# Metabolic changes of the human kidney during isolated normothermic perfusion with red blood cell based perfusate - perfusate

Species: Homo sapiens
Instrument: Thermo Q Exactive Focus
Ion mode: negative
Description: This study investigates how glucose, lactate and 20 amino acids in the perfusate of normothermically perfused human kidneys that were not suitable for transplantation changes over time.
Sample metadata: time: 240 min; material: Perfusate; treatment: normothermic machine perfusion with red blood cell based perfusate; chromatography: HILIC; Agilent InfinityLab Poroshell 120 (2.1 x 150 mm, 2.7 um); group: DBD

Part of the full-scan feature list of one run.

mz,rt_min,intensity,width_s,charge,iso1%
140.986,12.04,5.6e4,10,-,-
159.939,12.04,4.8e4,3,-,-
130.060,12.04,2.8e4,3,-,-
234.379,12.04,5.7e4,11,-,-
366.044,12.04,4.6e4,12,-,-
164.895,12.05,6.3e4,3,-,-
312.856,12.05,5.6e4,4,-,-
348.104,12.05,1.1e5,15,-,-
171.139,12.05,9.7e4,11,-,-
166.023,12.05,6.3e4,5,-,-
721.824,12.06,9.6e4,5,-,-
195.935,12.06,7.2e4,2,-,-
123.989,12.06,5.9e4,5,-,-
394.857,12.06,4.5e4,2,-,-
450.874,12.06,3.3e4,2,-,-
156.012,12.06,5.8e4,3,-,-
740.801,12.07,2.1e5,12,-,-
307.876,12.07,1.6e5,13,-,-
371.014,12.07,4.3e4,8,-,-
612.757,12.07,3.4e4,3,-,-
79.957,12.07,2.9e4,5,-,-
306.875,12.08,2.1e5,11,-,-
828.781,12.08,7.8e4,2,-,-
311.352,12.08,4.2e4,7,-,-
125.900,12.08,4.2e4,3,-,-
117.056,12.08,3.8e4,13,-,-
394.872,12.08,4.2e4,6,-,-
916.760,12.09,8.6e4,2,-,-
241.012,12.09,6.8e4,14,-,-
897.782,12.09,6.5e4,9,-,-
172.958,12.09,5.5e4,2,-,-
122.024,12.09,3.2e4,6,-,-
83.033,12.09,2.9e4,11,-,-
797.889,12.09,6.2e4,12,-,-
290.107,12.09,3.6e4,4,-,-
140.011,12.10,1.2e5,11,-,-
174.012,12.10,6.9e4,16,-,-
85.999,12.10,3.9e4,3,-,-
414.980,12.11,1.0e5,10,-,-
484.025,12.11,4.6e4,9,-,-
156.012,12.11,4.6e4,17,-,-
151.051,12.11,3.8e4,3,-,-
125.899,12.11,3.7e4,2,-,-
778.756,12.11,8.9e4,9,-,-
276.972,12.11,6.8e4,8,-,-
501.995,12.11,5.7e4,15,-,-
128.951,12.11,5.3e4,17,-,-
430.832,12.11,5.0e4,14,-,-
444.796,12.11,4.9e4,5,-,-
486.854,12.11,4.3e4,13,-,-
428.102,12.11,3.6e4,2,-,-
118.005,12.11,3.4e4,6,-,-
245.015,12.11,3.2e4,2,-,-
394.882,12.11,3.2e4,3,-,-
111.947,12.12,5.2e4,12,-,-
838.346,12.12,3.8e4,3,-,-
86.975,12.13,3.4e4,6,-,-
88.012,12.13,3.2e4,2,-,-
172.958,12.13,5.7e4,7,-,-
847.760,12.13,5.3e4,5,-,-
119.061,12.14,2.9e4,3,-,-
157.087,12.14,7.3e4,3,-,-
199.170,12.14,5.6e4,4,-,-
276.886,12.15,5.3e4,9,-,-
173.282,12.15,4.9e4,4,-,-
147.066,12.15,4.3e4,3,-,-
465.041,12.15,3.8e4,9,-,-
79.957,12.15,3.5e4,3,-,-
287.082,12.15,2.0e5,24,-,-
566.839,12.15,1.4e5,16,-,-
565.843,12.15,8.1e4,14,-,-
652.821,12.15,6.3e4,10,-,-
154.966,12.15,5.1e4,3,-,-
177.964,12.15,5.0e4,2,-,-
313.356,12.15,4.6e4,5,-,-
597.974,12.15,4.4e4,11,-,-
476.858,12.15,4.4e4,3,-,-
274.938,12.15,3.9e4,15,-,-
96.960,12.15,3.2e4,3,-,-
621.929,12.16,6.5e4,13,-,-
430.298,12.16,6.4e4,3,-,-
157.043,12.16,6.2e4,7,-,-
159.102,12.16,5.6e4,22,-,-
671.799,12.16,5.3e4,12,-,-
236.971,12.16,4.3e4,17,-,-
253.217,12.16,4.2e4,9,-,-
74.033,12.16,4.1e4,6,-,-
350.739,12.16,3.8e4,2,-,-
311.352,12.16,3.7e4,7,-,-
256.966,12.16,3.6e4,2,-,-
445.793,12.16,3.4e4,7,-,-
76.979,12.17,9.2e4,5,-,-
160.968,12.17,4.3e4,4,-,-
389.880,12.18,1.4e5,14,-,-
312.868,12.18,9.2e4,13,-,-
348.816,12.18,8.7e4,10,-,-
228.004,12.18,4.3e4,3,-,-
274.931,12.18,1.9e5,16,-,-
214.916,12.18,1.8e5,18,-,-
428.830,12.18,1.6e5,13,-,-
156.893,12.18,8.9e4,9,-,-
640.751,12.18,7.4e4,11,-,-
327.839,12.18,6.3e4,10,-,-
147.066,12.18,4.1e4,3,-,-
759.781,12.18,3.7e4,3,-,-
294.894,12.18,3.7e4,6,-,-
216.853,12.19,1.7e5,7,-,-
258.918,12.19,6.6e4,13,-,-
199.957,12.19,5.0e4,6,-,-
176.935,12.19,4.8e4,7,-,-
145.050,12.19,3.6e4,4,-,-
119.070,12.19,3.1e4,2,-,-
311.892,12.20,7.0e4,9,-,-
427.835,12.20,4.8e4,4,-,-
134.894,12.20,4.5e4,15,-,-
116.959,12.20,8.7e4,9,-,-
604.794,12.20,5.7e4,11,-,-
386.034,12.20,5.7e4,16,-,-
288.083,12.20,3.4e4,3,-,-
256.966,12.20,3.3e4,3,-,-
816.712,12.20,2.9e4,6,-,-
192.957,12.21,2.3e5,16,-,-
464.788,12.21,2.1e5,11,-,-
309.899,12.21,5.2e4,15,-,-
501.000,12.21,5.1e4,17,-,-
916.761,12.21,2.8e4,4,-,-
123.022,12.21,1.1e5,29,-,-
159.992,12.21,1.0e5,16,-,-
346.856,12.21,9.3e4,9,-,-
168.050,12.21,8.0e4,4,-,-
446.073,12.21,6.5e4,8,-,-
154.966,12.21,4.4e4,7,-,-
149.009,12.21,3.6e4,3,-,-
147.947,12.21,3.4e4,2,-,-
134.865,12.21,3.3e4,8,-,-
352.943,12.21,2.9e4,7,-,-
265.147,12.21,2.8e4,2,-,-
119.061,12.21,2.8e4,10,-,-
342.316,12.22,1.0e5,3,-,-
481.987,12.22,7.3e4,12,-,-
250.145,12.22,4.5e4,6,-,-
160.968,12.22,4.0e4,4,-,-
482.033,12.22,3.9e4,9,-,-
248.973,12.22,3.9e4,11,-,-
294.903,12.22,3.7e4,6,-,-
408.866,12.22,1.2e5,10,-,-
348.844,12.22,7.3e4,6,-,-
466.787,12.22,5.4e4,10,-,-
125.900,12.22,3.8e4,5,-,-
866.736,12.22,3.1e4,3,-,-
79.957,12.22,2.9e4,3,-,-
384.055,12.23,2.1e5,15,1,13
175.007,12.23,1.2e5,5,-,-
194.946,12.23,9.2e4,12,-,-
675.960,12.23,7.0e4,15,-,-
264.960,12.23,4.3e4,16,-,-
173.282,12.23,4.1e4,2,-,-
410.845,12.23,4.0e4,10,-,-
678.705,12.23,3.3e4,3,-,-
290.889,12.24,1.9e5,15,-,-
445.079,12.24,7.8e4,14,-,-
199.170,12.24,5.5e4,6,-,-
296.873,12.24,5.2e4,12,-,-
350.748,12.24,4.1e4,5,-,-
161.108,12.24,3.4e4,3,-,-
114.980,12.24,2.6e5,15,-,-
250.868,12.24,1.2e5,12,-,-
139.975,12.24,1.2e5,12,-,-
212.957,12.24,1.1e5,13,-,-
168.050,12.24,7.4e4,3,-,-
79.957,12.24,4.2e4,2,-,-
150.002,12.24,2.9e4,3,-,-
213.916,12.25,2.0e5,17,-,-
95.986,12.25,5.3e4,9,-,-
160.949,12.25,1.2e5,15,-,-
139.000,12.25,4.0e4,13,-,-
344.319,12.26,7.7e4,16,-,-
123.989,12.26,4.9e4,8,-,-
228.004,12.26,4.8e4,7,-,-
177.964,12.26,4.0e4,3,-,-
245.015,12.26,3.8e4,8,-,-
343.322,12.26,3.8e4,4,-,-
96.960,12.26,3.7e4,6,-,-
160.968,12.26,4.8e4,4,-,-
167.057,12.27,1.1e5,27,-,-
196.895,12.27,9.1e4,11,-,-
76.979,12.27,8.3e4,7,-,-
125.900,12.27,3.9e4,5,-,-
350.741,12.27,3.8e4,4,-,-
446.027,12.27,3.1e4,2,-,-
119.976,12.27,2.8e4,10,-,-
103.003,12.27,8.6e4,37,-,-
139.994,12.27,6.8e4,8,-,-
98.972,12.27,3.4e4,5,-,-
151.039,12.27,3.0e4,4,-,-
287.397,12.28,8.0e4,13,-,-
145.051,12.28,4.6e4,5,-,-
351.095,12.28,3.3e4,5,-,-
153.992,12.28,3.3e4,8,-,-
111.009,12.29,8.2e4,15,-,-
